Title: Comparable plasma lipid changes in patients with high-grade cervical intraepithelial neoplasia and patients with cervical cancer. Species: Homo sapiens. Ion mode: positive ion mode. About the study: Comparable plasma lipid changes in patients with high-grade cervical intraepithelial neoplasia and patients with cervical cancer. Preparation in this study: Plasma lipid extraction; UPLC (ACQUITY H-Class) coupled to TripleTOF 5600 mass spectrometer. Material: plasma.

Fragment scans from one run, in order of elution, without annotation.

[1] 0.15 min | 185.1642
55.0585 16
84.0773 33
125.0284 33
143.9905 33
185.1633 100

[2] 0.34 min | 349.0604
348.8909 13
348.9542 13
348.9753 19
348.9832 76
348.9938 100
349.0044 31
349.0571 26
349.0624 31
349.0677 26
349.1311 19
349.1707 50
349.1865 89
349.1971 50
349.2076 37
349.2182 31
349.2288 31
349.2578 19
349.3000 19

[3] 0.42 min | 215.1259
127.1113 19
131.0795 23
154.9329 19
173.0928 26
173.1263 30
173.1300 47
215.1249 100

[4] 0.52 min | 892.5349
768.8069 9
788.6942 9
830.8262 9
831.0298 9
848.6855 9
848.8007 9
861.7048 9
892.5219 91
892.5346 78
892.5430 100

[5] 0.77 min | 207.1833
73.0609 13
73.0681 33
131.1040 46
131.1202 13
146.9146 13
151.0344 20
151.0900 13
165.1359 13
207.1801 67
207.1842 100

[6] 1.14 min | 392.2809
113.1369 7
149.0163 5
149.0232 17
150.0253 9
167.0275 5
168.0370 5
261.1501 3
279.1545 3
280.1540 3
392.2790 100

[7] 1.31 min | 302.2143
88.1121 10
165.1609 10
172.9403 10
189.1642 25
200.9753 10
285.1778 15
285.1849 35
285.1897 30
302.2101 100
302.2175 95

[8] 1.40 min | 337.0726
59.0632 64
59.0697 36
337.0692 93
337.0743 100

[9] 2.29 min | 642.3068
227.1402 5
228.1954 5
307.2598 5
485.8822 5
513.1600 5
523.1945 5
526.2724 5
527.3491 5
538.2252 5
550.1499 5
550.2725 5
554.8724 5
582.1751 5
582.2740 9
642.3019 100
642.3091 91

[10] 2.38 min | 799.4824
228.0799 5
799.4753 74
799.4873 100

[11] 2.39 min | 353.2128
172.1149 16
292.9761 6
293.1793 79
293.1841 100
294.1890 6
312.1606 6
353.2119 25
353.2172 22

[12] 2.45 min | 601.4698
102.0524 4
584.4407 14
601.4673 100
601.4777 68

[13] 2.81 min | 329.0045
59.0676 7
98.9811 14
174.9865 14
174.9902 29
174.9958 14
176.9864 21
176.9902 25
250.9988 21
252.9882 18
252.9949 29
252.9994 25
253.0062 21
329.0013 86
329.0064 100

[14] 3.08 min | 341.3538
296.2910 16
296.2958 13
314.9974 7
341.3553 100

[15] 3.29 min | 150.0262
65.0394 4
66.0425 2
66.0494 2
70.0691 2
93.0304 2
94.0320 2
94.0389 6
119.8970 2
122.0243 4
122.0306 4
122.0899 4
150.0253 100
150.0287 59

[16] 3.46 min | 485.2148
425.2078 9
485.2149 100
485.2211 43

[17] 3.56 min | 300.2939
88.1135 9
89.0630 14
133.0800 9
133.0914 14
177.1144 9
283.1679 48
283.1727 100
283.1798 29
283.1917 19
300.2977 33

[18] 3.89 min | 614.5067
121.0991 10
579.5008 20
597.4534 20
597.5121 30
614.5024 80
614.5094 100

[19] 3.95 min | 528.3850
104.1152 5
445.2202 5
445.5153 5
462.6852 5
466.8705 5
468.2086 5
487.3552 5
506.6534 5
508.3562 5
510.3747 5
511.4062 5
528.3800 100
528.3865 55

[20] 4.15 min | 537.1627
59.0667 6
281.0536 12
282.0446 6
342.0109 9
504.1160 9
520.1378 18
520.1539 9
537.1564 76
537.1663 100

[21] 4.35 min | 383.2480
301.1429 30
323.2174 80
323.2250 60
323.2301 100
383.2453 45
383.2536 50

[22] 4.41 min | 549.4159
89.0604 6
540.8892 18
540.9056 18
541.4052 18
549.4101 100
549.4200 100

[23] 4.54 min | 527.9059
518.8778 7
519.3188 7
519.3799 18
519.3896 22
519.8792 7
527.9025 100

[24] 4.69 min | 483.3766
89.0606 8
340.2054 13
377.8080 8
466.3768 8
474.8424 8
474.8547 26
474.8670 47
474.8732 30
475.3536 8
483.3717 92
483.3779 100

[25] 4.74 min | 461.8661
341.0318 13
429.0831 40
429.0977 27
445.1044 40
445.1163 87
445.1223 100
445.1342 60
453.3455 20
453.3575 33
461.8656 54

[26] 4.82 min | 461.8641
429.0706 15
429.0765 20
445.1096 70
445.1185 55
445.1275 100
453.3477 25
453.3568 20
461.8709 25

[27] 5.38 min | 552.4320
535.4319 49
535.4515 76
535.4613 76
535.4678 76
552.4279 100
552.4346 100

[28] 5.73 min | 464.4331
195.1197 22
343.0092 17
431.0894 17
447.1030 17
447.1179 28
447.3839 22
447.4018 100
447.4078 78
447.4138 72
464.4311 72
464.4372 95

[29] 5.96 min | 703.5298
703.3707 10
703.4418 5
703.4681 15
703.4830 35
703.4943 55
703.5018 65
703.5093 100
703.5205 70
703.5392 40
703.5468 20
703.5543 35
703.5842 10
703.8167 5
703.8878 10
703.9553 15
703.9966 35
704.0115 40
704.0266 15

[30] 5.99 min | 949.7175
584.0378 8
719.6802 8
719.7446 8
859.8557 8
879.0571 8
887.6530 8
887.7877 8
887.8762 8
888.1920 8
888.8405 8
889.9445 8
889.9951 8
949.7097 75
949.7227 100

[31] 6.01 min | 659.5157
133.0864 8
650.9702 16
659.5091 100
659.5200 33

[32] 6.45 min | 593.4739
59.0655 4
584.9318 13
591.6279 8
593.4783 100

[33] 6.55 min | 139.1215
64.9880 5
83.0917 5
91.0514 5
93.0740 5
97.0383 5
97.0620 10
97.0731 10
97.0759 25
97.0787 20
97.1010 5
97.9899 5
98.0976 5
109.0758 5
110.0815 5
112.0724 5
139.1190 100
139.1224 70

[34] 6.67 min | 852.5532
835.6203 11
852.5404 63
852.5528 100
852.5652 89

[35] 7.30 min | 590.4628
59.0600 15
471.2103 4
481.7610 4
484.8858 4
502.8737 4
528.9009 4
530.8653 4
590.4678 100

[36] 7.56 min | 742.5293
184.0711 7
529.8107 7
630.1239 7
681.2238 7
681.4451 7
682.4782 7
682.8806 7
690.4928 7
690.5447 7
725.5780 14
742.5281 100
742.5358 100

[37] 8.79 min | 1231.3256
828.5461 37
828.5583 20
828.5665 20
1231.3130 80
1231.3229 80
1231.3378 100

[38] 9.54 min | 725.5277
155.1846 4
184.0672 4
521.5107 4
583.5038 4
584.4940 8
584.5248 17
725.5273 73
725.5349 100

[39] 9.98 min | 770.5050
770.4588 15
770.4784 30
770.4902 53
770.4980 62
770.5137 100
770.5294 74
770.5372 46
770.5529 58
770.5607 47
770.5764 56
770.5843 58
770.5961 80
770.6039 68
770.6118 51
770.6235 52
770.6431 13

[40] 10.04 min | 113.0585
54.0360 16
65.0452 16
69.0359 33
70.0740 33
71.0627 16
81.0631 16
84.0775 16
85.0767 16
113.0559 67
113.0589 67
113.0619 100

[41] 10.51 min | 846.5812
834.6033 39
835.5792 60
835.5955 60
835.6159 60
835.6241 47
836.6046 21
846.5687 65
846.5852 100
846.5934 65

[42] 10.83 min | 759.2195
756.5612 100
757.5641 100

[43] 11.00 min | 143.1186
83.0030 9
83.0056 13
84.0801 13
101.0074 17
101.1039 17
101.1082 13
101.1153 17
102.0909 9
102.0994 9
125.0253 9
143.1187 100

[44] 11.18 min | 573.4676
59.0616 16
59.0659 10
59.0724 16
486.2672 5
515.3502 5
538.4828 5
551.8498 5
571.6973 5
573.4689 100

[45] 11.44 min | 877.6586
817.1252 7
819.5867 25
819.5989 46
819.6069 100
819.6191 39
819.6312 21
877.6494 54
877.6620 64

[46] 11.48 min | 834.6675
776.5939 70
776.6097 95
776.6254 100
776.6412 82
834.6614 88
834.6778 88

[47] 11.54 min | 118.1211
58.0635 4
58.0689 11
59.0767 7
72.0813 7
86.0938 22
86.1016 22
101.1212 7
118.1203 100
118.1249 84

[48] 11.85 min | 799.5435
797.0369 7
799.5319 100
799.5439 72
799.5519 72

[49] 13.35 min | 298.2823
192.1781 8
248.2392 8
248.2437 12
256.9606 12
265.2570 4
266.2428 12
266.2498 12
266.2567 12
266.2705 8
266.2913 4
279.9286 4
281.2445 4
298.2802 100

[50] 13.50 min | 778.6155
778.5198 8
778.5474 12
778.5631 37
778.5828 100
778.5986 83
778.6144 76
778.6223 67
778.6341 58
778.6499 33
778.6735 12
778.6893 8
778.7878 4
778.8470 8
779.0876 4

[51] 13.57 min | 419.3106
71.0876 3
127.1495 11
275.1649 7
419.3077 75
419.3163 100

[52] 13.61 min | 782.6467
620.5906 20
764.6034 20
764.6268 31
764.6385 26
764.6503 36
782.6410 96
782.6528 100

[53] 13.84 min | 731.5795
339.2900 7
340.2823 4
392.3005 7
393.3002 7
590.5477 7
713.5535 2
729.2412 2
729.3290 5
731.5781 100
731.5896 84

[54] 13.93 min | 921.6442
836.6677 9
921.6436 100
921.6522 67

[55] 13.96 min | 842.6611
784.5976 9
814.6410 9
814.6571 18
814.6732 18
814.6813 22
814.6934 36
814.7015 27
842.6547 100
842.6711 59

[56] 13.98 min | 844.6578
88.1097 5
369.3444 14
786.5819 9
835.6357 9
844.6494 62
844.6617 100

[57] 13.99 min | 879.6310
59.0786 7
838.6608 15
848.6495 15
853.6867 15
879.6199 100
879.6324 77

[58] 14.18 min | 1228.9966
835.6604 14
1228.9861 76
1229.0010 100

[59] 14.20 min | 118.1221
72.0824 7
86.0937 20
86.0976 27
100.1120 7
101.1268 10
118.1187 44
118.1217 100

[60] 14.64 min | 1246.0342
837.6747 11
838.6810 11
1246.0233 94
1246.0333 100
1246.0433 76

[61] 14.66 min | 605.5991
545.2073 10
605.5985 100

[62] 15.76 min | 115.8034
72.0822 4
74.0982 100

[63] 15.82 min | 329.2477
59.0677 24
98.9812 38
98.9910 38
174.9884 50
176.9939 38
250.9965 62
252.9904 74
329.2447 100
